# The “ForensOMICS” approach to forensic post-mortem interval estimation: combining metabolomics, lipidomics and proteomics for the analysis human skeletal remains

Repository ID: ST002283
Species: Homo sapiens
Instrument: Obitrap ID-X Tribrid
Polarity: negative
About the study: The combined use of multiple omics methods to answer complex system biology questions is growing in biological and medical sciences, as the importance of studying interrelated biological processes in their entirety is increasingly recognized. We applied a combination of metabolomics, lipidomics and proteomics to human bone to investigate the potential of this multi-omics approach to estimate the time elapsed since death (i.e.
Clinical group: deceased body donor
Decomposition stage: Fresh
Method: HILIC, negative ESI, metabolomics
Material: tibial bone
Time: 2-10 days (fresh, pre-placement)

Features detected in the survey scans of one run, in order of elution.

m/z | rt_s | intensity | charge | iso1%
484.164 | 99 | 8.6e4 | - | -
640.291 | 99 | 8.3e4 | - | -
457.153 | 99 | 8.3e4 | - | -
541.223 | 99 | 8.3e4 | - | -
443.138 | 99 | 8.2e4 | - | -
498.180 | 99 | 8.0e4 | - | -
425.127 | 99 | 7.2e4 | - | -
662.104 | 99 | 6.9e4 | - | -
567.237 | 99 | 6.8e4 | - | -
496.164 | 99 | 6.1e4 | - | -
598.282 | 99 | 6.1e4 | - | -
406.148 | 99 | 5.7e4 | - | -
385.221 | 99 | 5.6e4 | - | -
498.021 | 99 | 4.8e4 | - | -
397.131 | 99 | 4.5e4 | - | -
628.174 | 99 | 4.5e4 | - | -
638.274 | 99 | 4.1e4 | - | -
383.206 | 99 | 3.6e4 | - | -
504.164 | 99 | 1.3e5 | - | -
385.132 | 99 | 1.3e5 | - | -
427.142 | 99 | 1.3e5 | - | -
355.074 | 99 | 1.3e5 | - | -
482.185 | 99 | 1.2e5 | - | -
443.225 | 99 | 1.1e5 | - | -
439.074 | 99 | 9.3e4 | - | -
399.148 | 99 | 9.2e4 | - | -
470.185 | 99 | 8.7e4 | - | -
512.195 | 99 | 8.3e4 | - | -
553.222 | 99 | 7.9e4 | - | -
441.210 | 99 | 7.7e4 | - | -
411.148 | 99 | 7.6e4 | - | -
481.203 | 99 | 7.3e4 | - | -
453.158 | 99 | 7.0e4 | - | -
483.168 | 99 | 6.6e4 | - | -
570.287 | 99 | 6.1e4 | - | -
555.239 | 99 | 6.1e4 | - | -
590.268 | 99 | 6.1e4 | - | -
491.200 | 99 | 6.0e4 | - | -
428.176 | 99 | 5.9e4 | - | -
446.179 | 99 | 5.8e4 | - | -
432.164 | 99 | 5.8e4 | - | -
712.103 | 99 | 5.4e4 | - | -
873.269 | 99 | 5.4e4 | - | -
393.227 | 99 | 5.3e4 | - | -
596.303 | 99 | 5.2e4 | - | -
470.150 | 99 | 5.1e4 | - | -
556.163 | 99 | 4.9e4 | - | -
440.177 | 99 | 4.8e4 | - | -
429.159 | 99 | 4.6e4 | - | -
622.319 | 99 | 4.6e4 | - | -
357.140 | 99 | 4.5e4 | - | -
557.254 | 99 | 4.3e4 | - | -
414.111 | 99 | 3.8e4 | - | -
609.249 | 99 | 3.8e4 | - | -
543.238 | 99 | 3.8e4 | - | -
467.224 | 100 | 1.3e5 | - | -
593.255 | 100 | 1.3e5 | 1 | 40
523.087 | 100 | 1.3e5 | - | -
484.201 | 100 | 1.0e5 | - | -
497.235 | 100 | 1.0e5 | - | -
370.171 | 100 | 9.6e4 | - | -
465.208 | 100 | 9.6e4 | - | -
375.216 | 100 | 9.0e4 | - | -
667.306 | 100 | 8.8e4 | - | -
510.216 | 100 | 8.3e4 | - | -
409.094 | 100 | 8.2e4 | - | -
483.219 | 100 | 8.2e4 | - | -
527.245 | 100 | 8.1e4 | - | -
442.192 | 100 | 7.8e4 | - | -
525.229 | 100 | 7.7e4 | - | -
509.234 | 100 | 7.5e4 | - | -
493.239 | 100 | 7.3e4 | - | -
657.034 | 100 | 7.3e4 | - | -
356.106 | 100 | 7.3e4 | - | -
439.194 | 100 | 7.1e4 | - | -
503.201 | 100 | 7.0e4 | - | -
424.181 | 100 | 6.8e4 | - | -
382.171 | 100 | 6.7e4 | - | -
378.153 | 100 | 6.1e4 | - | -
891.278 | 100 | 6.1e4 | - | -
584.266 | 100 | 5.9e4 | - | -
711.366 | 100 | 5.7e4 | - | -
425.215 | 100 | 5.6e4 | - | -
458.224 | 100 | 5.6e4 | - | -
583.269 | 100 | 5.5e4 | - | -
552.277 | 100 | 5.5e4 | - | -
513.229 | 100 | 5.4e4 | - | -
639.309 | 100 | 5.4e4 | - | -
538.262 | 100 | 5.4e4 | - | -
453.210 | 100 | 5.2e4 | - | -
495.219 | 100 | 5.0e4 | - | -
637.294 | 100 | 4.7e4 | - | -
683.369 | 100 | 4.6e4 | - | -
380.192 | 100 | 4.6e4 | - | -
504.205 | 100 | 4.5e4 | - | -
475.205 | 100 | 4.4e4 | - | -
697.350 | 100 | 4.1e4 | - | -
458.186 | 100 | 4.0e4 | - | -
786.376 | 100 | 3.9e4 | - | -
486.217 | 100 | 3.8e4 | - | -
391.211 | 100 | 3.5e4 | - | -
490.228 | 101 | 1.5e5 | - | -
373.171 | 101 | 1.3e5 | - | -
367.211 | 101 | 1.2e5 | - | -
410.202 | 101 | 1.2e5 | - | -
398.203 | 101 | 1.2e5 | - | -
518.223 | 101 | 1.2e5 | - | -
440.213 | 101 | 1.1e5 | - | -
685.139 | 101 | 1.1e5 | - | -
654.106 | 101 | 1.1e5 | - | -
721.196 | 101 | 1.1e5 | - | -
412.182 | 101 | 1.0e5 | - | -
355.160 | 101 | 1.0e5 | - | -
555.275 | 101 | 9.2e4 | - | -
564.276 | 101 | 8.3e4 | - | -
649.123 | 101 | 8.3e4 | - | -
454.192 | 101 | 8.1e4 | - | -
455.224 | 101 | 7.8e4 | - | -
469.240 | 101 | 7.6e4 | - | -
547.250 | 101 | 7.5e4 | - | -
472.239 | 101 | 7.4e4 | - | -
481.240 | 101 | 6.9e4 | - | -
398.166 | 101 | 6.8e4 | - | -
584.302 | 101 | 6.8e4 | - | -
471.219 | 101 | 6.7e4 | - | -
368.156 | 101 | 6.3e4 | - | -
452.213 | 101 | 6.3e4 | - | -
444.208 | 101 | 6.3e4 | - | -
608.257 | 101 | 6.2e4 | - | -
594.286 | 101 | 6.2e4 | - | -
554.292 | 101 | 6.0e4 | - | -
569.254 | 101 | 6.0e4 | - | -
681.355 | 101 | 5.8e4 | - | -
436.217 | 101 | 5.7e4 | - | -
379.137 | 101 | 5.7e4 | - | -
539.244 | 101 | 5.6e4 | - | -
513.266 | 101 | 5.6e4 | - | -
1035.320 | 101 | 5.3e4 | - | -
476.190 | 101 | 5.2e4 | - | -
653.326 | 101 | 5.0e4 | - | -
356.192 | 101 | 4.9e4 | - | -
941.434 | 101 | 4.8e4 | - | -
400.182 | 101 | 4.7e4 | - | -
572.304 | 101 | 4.6e4 | - | -
408.186 | 101 | 4.4e4 | - | -
586.282 | 101 | 4.3e4 | - | -
683.335 | 101 | 4.2e4 | - | -
622.279 | 101 | 4.1e4 | - | -
663.344 | 101 | 4.0e4 | - | -
448.195 | 101 | 3.6e4 | - | -
383.155 | 101 | 3.5e4 | - | -
374.204 | 101 | 3.3e4 | - | -
359.207 | 101 | 3.1e4 | - | -
359.221 | 101 | 1.4e5 | 1 | 27
461.198 | 101 | 1.3e5 | - | -
370.218 | 101 | 1.3e5 | - | -
467.205 | 101 | 1.2e5 | - | -
354.127 | 101 | 1.1e5 | - | -
379.247 | 101 | 1.1e5 | - | -
611.309 | 101 | 1.0e5 | - | -
414.197 | 101 | 9.4e4 | - | -
582.287 | 101 | 9.3e4 | - | -
468.207 | 101 | 9.2e4 | - | -
511.250 | 101 | 9.1e4 | - | -
495.256 | 101 | 8.8e4 | - | -
525.266 | 101 | 8.7e4 | - | -
472.176 | 101 | 8.5e4 | - | -
487.304 | 101 | 8.5e4 | - | -
428.213 | 101 | 8.4e4 | - | -
618.095 | 101 | 8.4e4 | - | -
456.207 | 101 | 8.3e4 | - | -
385.171 | 101 | 8.1e4 | - | -
473.236 | 101 | 7.9e4 | - | -
406.184 | 101 | 7.8e4 | - | -
366.176 | 101 | 7.8e4 | - | -
529.263 | 101 | 7.8e4 | - | -
382.208 | 101 | 7.6e4 | - | -
539.281 | 101 | 7.4e4 | - | -
541.261 | 101 | 7.4e4 | - | -
438.197 | 101 | 7.3e4 | - | -
656.085 | 101 | 7.3e4 | - | -
368.192 | 101 | 7.2e4 | - | -
651.345 | 101 | 7.1e4 | - | -
434.179 | 101 | 6.8e4 | - | -
410.166 | 101 | 6.7e4 | - | -
469.205 | 101 | 6.3e4 | - | -
543.276 | 101 | 5.7e4 | - | -
530.220 | 101 | 5.7e4 | - | -
556.273 | 101 | 5.6e4 | - | -
354.029 | 101 | 5.4e4 | - | -
479.224 | 101 | 5.2e4 | - | -
363.179 | 101 | 5.1e4 | - | -
387.187 | 101 | 5.0e4 | - | -
371.155 | 101 | 4.8e4 | - | -
466.228 | 101 | 4.8e4 | - | -
365.195 | 101 | 4.8e4 | - | -
370.106 | 101 | 4.6e4 | - | -
427.179 | 101 | 4.5e4 | - | -
652.328 | 101 | 4.5e4 | - | -
669.316 | 101 | 4.2e4 | - | -
555.313 | 101 | 4.1e4 | - | -
736.362 | 101 | 4.1e4 | - | -
426.197 | 102 | 1.2e5 | - | -
433.204 | 102 | 9.6e4 | - | -
454.229 | 102 | 8.8e4 | - | -
470.223 | 102 | 8.8e4 | - | -
384.187 | 102 | 8.5e4 | - | -
376.146 | 102 | 8.1e4 | - | -
624.296 | 102 | 7.3e4 | - | -
459.183 | 102 | 6.9e4 | - | -
494.969 | 102 | 6.7e4 | - | -
355.247 | 102 | 6.6e4 | - | -
391.137 | 102 | 6.5e4 | - | -
402.161 | 102 | 6.4e4 | - | -
431.189 | 102 | 6.1e4 | - | -
527.282 | 102 | 5.7e4 | - | -
373.200 | 102 | 5.5e4 | - | -
362.166 | 102 | 5.5e4 | - | -
501.230 | 102 | 5.5e4 | - | -
381.263 | 102 | 5.4e4 | - | -
695.335 | 102 | 5.2e4 | - | -
433.167 | 102 | 5.2e4 | - | -
447.221 | 102 | 4.9e4 | - | -
419.189 | 102 | 4.8e4 | - | -
408.223 | 102 | 4.2e4 | - | -
540.277 | 102 | 3.9e4 | - | -
392.168 | 102 | 3.9e4 | - | -
363.114 | 102 | 3.2e4 | - | -
352.198 | 102 | 3.1e4 | - | -
390.161 | 102 | 1.4e5 | - | -
354.233 | 102 | 1.2e5 | - | -
424.218 | 102 | 1.1e5 | - | -
506.987 | 102 | 1.0e5 | - | -
522.982 | 102 | 9.9e4 | - | -
497.271 | 102 | 9.2e4 | - | -
392.975 | 102 | 8.7e4 | - | -
437.215 | 102 | 7.9e4 | - | -
388.170 | 102 | 7.6e4 | - | -
442.229 | 102 | 7.5e4 | - | -
473.199 | 102 | 7.2e4 | - | -
445.204 | 102 | 6.6e4 | - | -
487.148 | 102 | 6.4e4 | - | -
415.181 | 102 | 6.4e4 | - | -
459.220 | 102 | 6.4e4 | - | -
468.968 | 102 | 6.1e4 | - | -
557.292 | 102 | 6.1e4 | - | -
537.266 | 102 | 6.1e4 | - | -
507.255 | 102 | 5.9e4 | - | -
395.242 | 102 | 5.7e4 | - | -
430.192 | 102 | 5.5e4 | - | -
551.281 | 102 | 5.5e4 | - | -
424.965 | 102 | 5.5e4 | - | -
501.266 | 102 | 5.4e4 | - | -
357.205 | 102 | 5.4e4 | - | -
553.260 | 102 | 5.4e4 | - | -
352.219 | 102 | 5.3e4 | - | -
634.318 | 102 | 5.3e4 | - | -
569.291 | 102 | 5.3e4 | - | -
397.171 | 102 | 5.2e4 | - | -
396.223 | 102 | 5.1e4 | - | -
388.146 | 102 | 5.0e4 | - | -
519.255 | 102 | 4.7e4 | - | -
441.195 | 102 | 4.5e4 | - | -
416.177 | 102 | 4.5e4 | - | -
483.256 | 102 | 4.4e4 | - | -
448.218 | 102 | 4.3e4 | - | -
368.214 | 102 | 3.4e4 | - | -
803.067 | 103 | 1.1e5 | 1 | 50
374.219 | 103 | 9.4e4 | - | -
485.236 | 103 | 8.8e4 | - | -
497.332 | 103 | 8.0e4 | - | -
499.250 | 103 | 7.8e4 | - | -
484.239 | 103 | 7.5e4 | - | -
376.182 | 103 | 6.9e4 | - | -
530.987 | 103 | 5.6e4 | - | -
451.195 | 103 | 5.0e4 | - | -
353.118 | 103 | 5.0e4 | - | -
384.223 | 103 | 4.0e4 | - | -
369.262 | 103 | 3.9e4 | - | -
443.212 | 103 | 3.8e4 | - | -
353.181 | 103 | 7.8e4 | - | -
383.192 | 103 | 7.7e4 | - | -
521.271 | 103 | 6.5e4 | - | -
438.234 | 103 | 6.3e4 | - | -
655.342 | 103 | 5.5e4 | - | -
367.160 | 103 | 5.4e4 | - | -
493.276 | 103 | 4.6e4 | - | -
400.116 | 103 | 3.4e4 | - | -
562.954 | 104 | 1.3e5 | - | -
361.237 | 104 | 1.2e5 | - | -
456.244 | 104 | 7.8e4 | - | -
523.286 | 104 | 7.2e4 | - | -
379.225 | 104 | 6.7e4 | - | -
593.320 | 104 | 6.6e4 | - | -
607.336 | 104 | 6.1e4 | - | -
635.367 | 104 | 6.0e4 | - | -
534.283 | 104 | 5.9e4 | - | -
444.244 | 104 | 5.1e4 | - | -
381.176 | 104 | 5.0e4 | - | -
565.327 | 104 | 4.7e4 | - | -
622.354 | 104 | 4.4e4 | - | -
478.227 | 104 | 4.3e4 | - | -
585.323 | 104 | 4.2e4 | - | -
711.466 | 104 | 3.5e4 | - | -
500.271 | 104 | 3.3e4 | - | -
377.181 | 104 | 3.0e4 | - | -
522.283 | 105 | 1.2e5 | - | -
426.233 | 105 | 1.1e5 | - | -
412.218 | 105 | 1.0e5 | - | -
369.176 | 105 | 9.9e4 | - | -
498.225 | 105 | 9.1e4 | - | -
593.357 | 105 | 9.1e4 | - | -
579.341 | 105 | 8.6e4 | - | -
509.271 | 105 | 8.5e4 | - | -
508.268 | 105 | 7.7e4 | - | -
373.207 | 105 | 7.7e4 | - | -
367.197 | 105 | 7.6e4 | - | -
753.127 | 105 | 6.7e4 | - | -
458.260 | 105 | 6.4e4 | - | -
511.286 | 105 | 6.0e4 | - | -
475.269 | 105 | 6.0e4 | - | -
398.239 | 105 | 6.0e4 | - | -
480.244 | 105 | 5.5e4 | - | -
535.018 | 105 | 4.9e4 | - | -
395.191 | 105 | 4.9e4 | - | -
579.307 | 105 | 4.8e4 | - | -
474.273 | 105 | 4.5e4 | - | -
512.271 | 105 | 4.2e4 | - | -
634.348 | 105 | 3.3e4 | - | -
355.197 | 105 | 1.3e5 | - | -
550.314 | 105 | 1.0e5 | 1 | 41
573.377 | 105 | 8.4e4 | 1 | 36
618.413 | 105 | 8.1e4 | - | -
449.272 | 105 | 8.0e4 | - | -
508.304 | 105 | 7.3e4 | - | -
430.229 | 105 | 7.1e4 | - | -
440.249 | 105 | 7.1e4 | - | -
397.207 | 105 | 6.5e4 | - | -
401.202 | 105 | 6.4e4 | - | -
399.186 | 105 | 6.2e4 | - | -
731.497 | 105 | 5.9e4 | - | -
468.244 | 105 | 5.9e4 | - | -
388.218 | 105 | 5.8e4 | - | -
414.234 | 105 | 5.7e4 | - | -
370.207 | 105 | 5.4e4 | - | -
621.351 | 105 | 5.1e4 | - | -
633.351 | 105 | 4.3e4 | - | -
411.223 | 105 | 3.9e4 | - | -
650.382 | 105 | 3.8e4 | - | -
664.395 | 105 | 3.7e4 | - | -
706.406 | 105 | 3.6e4 | - | -
690.410 | 105 | 3.6e4 | - | -
452.249 | 105 | 3.4e4 | - | -
541.297 | 105 | 3.3e4 | - | -
426.270 | 105 | 3.2e4 | - | -
717.481 | 106 | 1.2e5 | 1 | 61
536.299 | 106 | 1.2e5 | 1 | 56
564.330 | 106 | 9.2e4 | - | -
387.273 | 106 | 8.8e4 | - | -
371.192 | 106 | 8.6e4 | - | -
420.281 | 106 | 7.1e4 | - | -
568.305 | 106 | 7.0e4 | - | -
470.260 | 106 | 6.9e4 | - | -
548.298 | 106 | 6.7e4 | - | -
607.372 | 106 | 6.3e4 | - | -
535.363 | 106 | 6.2e4 | - | -
738.140 | 106 | 6.1e4 | - | -
635.402 | 106 | 5.9e4 | - | -
415.217 | 106 | 5.4e4 | - | -
522.320 | 106 | 4.7e4 | - | -
409.221 | 106 | 4.6e4 | - | -
428.250 | 106 | 4.5e4 | - | -
549.335 | 106 | 4.3e4 | - | -
386.203 | 106 | 4.2e4 | - | -
565.361 | 106 | 4.2e4 | - | -
647.367 | 106 | 3.6e4 | - | -
484.276 | 106 | 3.6e4 | - | -
527.318 | 106 | 3.4e4 | - | -
520.304 | 106 | 1.2e5 | - | -
359.084 | 106 | 1.0e5 | - | -
369.212 | 106 | 1.0e5 | - | -
361.081 | 106 | 7.1e4 | - | -
537.096 | 106 | 7.0e4 | - | -
536.335 | 106 | 6.6e4 | - | -
619.370 | 106 | 6.0e4 | - | -
472.276 | 106 | 5.8e4 | - | -
444.281 | 106 | 5.6e4 | - | -
578.345 | 106 | 5.4e4 | - | -
649.381 | 106 | 5.1e4 | - | -
673.069 | 106 | 5.0e4 | - | -
413.202 | 106 | 5.0e4 | - | -
662.417 | 106 | 4.7e4 | - | -
676.395 | 106 | 4.6e4 | - | -
407.205 | 106 | 4.2e4 | - | -
682.380 | 106 | 3.8e4 | - | -
412.254 | 106 | 3.8e4 | - | -
692.426 | 106 | 3.5e4 | - | -
653.360 | 106 | 3.4e4 | - | -
496.275 | 106 | 3.3e4 | - | -
500.307 | 106 | 3.3e4 | - | -
